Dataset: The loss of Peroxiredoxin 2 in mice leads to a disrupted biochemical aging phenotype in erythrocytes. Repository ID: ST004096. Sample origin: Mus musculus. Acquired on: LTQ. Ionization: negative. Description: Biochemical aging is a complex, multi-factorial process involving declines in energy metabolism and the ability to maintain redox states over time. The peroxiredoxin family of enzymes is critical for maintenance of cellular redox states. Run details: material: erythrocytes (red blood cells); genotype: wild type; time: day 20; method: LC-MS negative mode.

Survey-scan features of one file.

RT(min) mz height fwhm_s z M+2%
5.61 737.7 7.1e3 4 - -
5.61 892.4 6.3e3 6 - -
5.61 196.2 5.3e3 5 - -
5.61 131.1 1.7e4 4 - -
5.61 442.3 1.6e4 2 - -
5.61 411.5 1.5e4 3 1 -
5.61 741.6 1.4e4 4 - -
5.61 939.9 1.4e4 3 - -
5.61 793.5 1.4e4 4 - -
5.61 482.7 1.4e4 3 - -
5.61 377.3 1.3e4 4 - -
5.61 491.5 1.2e4 2 - -
5.61 180.2 1.2e4 3 - -
5.61 503.1 1.1e4 1 - -
5.61 139.1 1.1e4 3 - -
5.61 130.1 1.0e4 9 - -
5.61 732.5 9.8e3 3 - -
5.61 715.7 8.6e3 4 - -
5.61 156.2 8.0e3 3 - -
5.61 490.3 7.9e3 5 - -
5.61 493.7 7.8e3 6 - -
5.61 671.7 6.7e3 3 - -
5.61 452.4 6.4e3 5 - -
5.62 369.4 1.6e4 3 - -
5.62 505.6 1.4e4 7 - -
5.62 429.5 1.4e4 6 - -
5.62 408.6 1.2e4 2 - -
5.62 237.1 1.1e4 4 - -
5.62 258.4 1.0e4 2 - -
5.62 195.2 1.0e4 19 - -
5.62 890.6 7.7e3 3 - -
5.62 323.3 5.2e3 12 - -
5.63 872.3 1.6e4 8 - -
5.63 665.5 1.6e4 3 1 -
5.63 144.3 1.5e4 6 - -
5.63 414.3 1.4e4 4 - -
5.63 136.1 1.3e4 2 - -
5.63 360.2 1.2e4 3 - -
5.63 273.2 1.1e4 4 - -
5.63 767.6 9.0e3 3 - -
5.63 266.1 8.3e3 6 - -
5.63 126.2 6.3e3 20 - -
5.63 464.0 6.0e3 4 - -
5.63 702.7 4.1e3 3 - -
5.63 309.1 1.5e4 2 - -
5.63 684.8 1.5e4 3 - -
5.63 418.4 1.3e4 10 - -
5.63 170.2 9.5e3 11 - -
5.63 779.5 7.6e3 3 - -
5.64 512.8 1.4e4 2 - -
5.64 395.3 1.4e4 4 - -
5.64 477.3 1.4e4 6 - -
5.64 688.6 1.1e4 3 - -
5.64 869.6 1.0e4 5 - -
5.64 196.0 1.0e4 2 - -
5.64 864.4 9.1e3 5 - -
5.64 712.1 8.7e3 2 - -
5.64 280.3 7.7e3 3 - -
5.64 616.5 7.6e3 2 - -
5.64 930.0 4.5e3 7 - -
5.65 539.2 1.4e4 2 - -
5.65 903.8 1.3e4 2 - -
5.65 512.1 9.8e3 5 - -
5.65 595.1 9.5e3 4 - -
5.65 468.7 8.3e3 2 - -
5.65 730.6 6.3e3 3 - -
5.65 644.1 5.4e3 3 - -
5.65 510.4 4.7e3 3 - -
5.65 407.5 1.6e4 13 - -
5.65 538.2 1.6e4 2 - -
5.65 179.1 1.6e4 50 - -
5.65 569.9 1.1e4 2 - -
5.65 877.4 1.0e4 4 - -
5.65 474.5 1.0e4 2 - -
5.65 522.6 8.5e3 2 - -
5.65 358.3 7.8e3 4 - -
5.65 554.5 7.4e3 3 - -
5.65 465.8 7.4e3 7 - -
5.65 631.2 6.3e3 2 - -
5.65 438.5 5.8e3 9 - -
5.65 619.1 5.8e3 4 - -
5.65 382.2 5.3e3 3 - -
5.65 527.4 5.1e3 2 - -
5.65 801.5 5.1e3 3 - -
5.65 436.4 4.7e3 7 - -
5.65 428.2 4.3e3 3 - -
5.65 814.6 4.2e3 2 - -
5.66 288.3 1.2e4 3 - -
5.66 374.2 1.1e4 6 - -
5.66 802.3 1.0e4 3 1 -
5.66 267.3 1.0e4 9 - -
5.66 357.2 9.0e3 2 - -
5.66 854.6 8.9e3 6 - -
5.66 302.5 8.5e3 6 - -
5.66 223.2 7.3e3 7 - -
5.66 140.3 6.2e3 2 - -
5.66 746.8 6.0e3 4 - -
5.66 946.5 5.9e3 2 - -
5.66 822.6 4.4e3 4 - -
5.67 863.4 1.3e4 6 - -
5.67 310.4 9.6e3 3 - -
5.67 356.9 9.6e3 3 - -
5.67 877.8 7.7e3 3 - -
5.67 691.1 7.3e3 2 - -
5.67 720.7 6.4e3 4 - -
5.67 556.3 4.2e3 4 - -
5.67 462.4 3.8e3 3 - -
5.67 558.2 3.8e3 6 - -
5.67 870.2 1.5e4 8 - -
5.67 506.4 1.5e4 3 - -
5.67 212.2 1.4e4 6 - -
5.67 180.1 1.1e4 5 - -
5.67 507.7 1.0e4 7 - -
5.67 400.2 9.4e3 4 - -
5.67 693.9 7.4e3 2 - -
5.67 442.7 6.9e3 3 - -
5.67 234.2 6.9e3 9 - -
5.67 217.1 6.4e3 5 - -
5.68 549.4 1.3e4 1 - -
5.68 300.3 9.9e3 16 - -
5.68 773.4 9.0e3 4 - -
5.68 292.5 8.0e3 4 - -
5.68 360.5 5.6e3 13 - -
5.68 668.5 5.5e3 3 - -
5.68 613.3 4.7e3 6 - -
5.68 535.7 4.5e3 3 - -
5.68 466.5 8.4e3 3 - -
5.68 805.6 8.2e3 3 - -
5.68 400.9 7.9e3 3 - -
5.68 691.7 7.1e3 3 - -
5.68 538.5 6.1e3 4 - -
5.68 819.5 5.9e3 2 - -
5.68 521.4 5.6e3 12 - -
5.68 708.6 4.9e3 2 - -
5.69 452.5 1.4e4 2 - -
5.69 526.6 1.1e4 2 - -
5.69 327.3 9.9e3 15 - -
5.69 244.2 9.2e3 8 - -
5.69 439.4 7.0e3 4 - -
5.69 263.3 6.7e3 10 - -
5.69 524.6 6.2e3 3 - -
5.70 746.5 1.2e4 11 - -
5.70 731.6 1.0e4 3 - -
5.70 515.8 1.0e4 2 - -
5.70 370.5 7.7e3 4 - -
5.70 422.3 6.2e3 5 - -
5.70 807.7 6.0e3 4 - -
5.70 246.1 4.6e3 4 - -
5.70 401.4 4.6e3 3 - -
5.71 328.7 1.6e4 5 - -
5.71 363.2 8.4e3 4 - -
5.71 408.8 8.2e3 10 - -
5.71 268.3 6.4e3 5 - -
5.71 610.9 6.1e3 3 - -
5.71 265.3 5.7e3 5 - -
5.71 693.3 5.6e3 6 - -
5.71 850.3 5.1e3 10 - -
5.71 679.5 5.0e3 4 - -
5.71 607.6 4.2e3 5 - -
5.71 430.3 4.1e3 4 - -
5.71 262.2 3.0e3 2 - -
5.71 561.6 1.5e4 16 - -
5.71 779.1 1.4e4 14 - -
5.71 392.5 1.3e4 6 - -
5.71 222.3 1.2e4 6 - -
5.71 483.1 1.1e4 2 - -
5.71 326.4 1.1e4 5 - -
5.71 371.5 1.0e4 4 - -
5.71 868.3 8.0e3 5 - -
5.71 569.8 7.1e3 3 - -
5.71 471.5 6.5e3 3 - -
5.71 502.4 5.1e3 4 - -
5.71 426.4 4.5e3 7 - -
5.72 506.7 1.3e4 4 - -
5.72 402.2 1.2e4 4 - -
5.72 169.2 1.2e4 8 - -
5.72 826.4 1.0e4 12 - -
5.72 455.3 7.5e3 3 - -
5.72 629.5 6.4e3 4 - -
5.72 838.5 5.0e3 11 - -
5.72 796.4 4.7e3 7 - -
5.73 359.4 1.5e4 12 - -
5.73 882.0 1.2e4 6 - -
5.73 341.4 8.9e3 2 - -
5.73 477.7 8.0e3 4 - -
5.73 393.4 7.6e3 12 - -
5.73 421.3 7.0e3 6 - -
5.73 425.4 6.6e3 15 - -
5.73 464.1 6.3e3 5 - -
5.73 489.1 5.1e3 3 - -
5.73 470.7 4.8e3 2 - -
5.73 653.6 4.2e3 2 - -
5.73 260.3 3.8e3 6 - -
5.73 493.0 3.6e3 7 - -
5.73 602.4 3.6e3 4 - -
5.73 705.8 2.9e3 3 - -
5.73 667.2 1.1e4 5 - -
5.73 746.3 1.1e4 6 - -
5.73 296.4 6.4e3 7 - -
5.73 849.2 6.0e3 3 - -
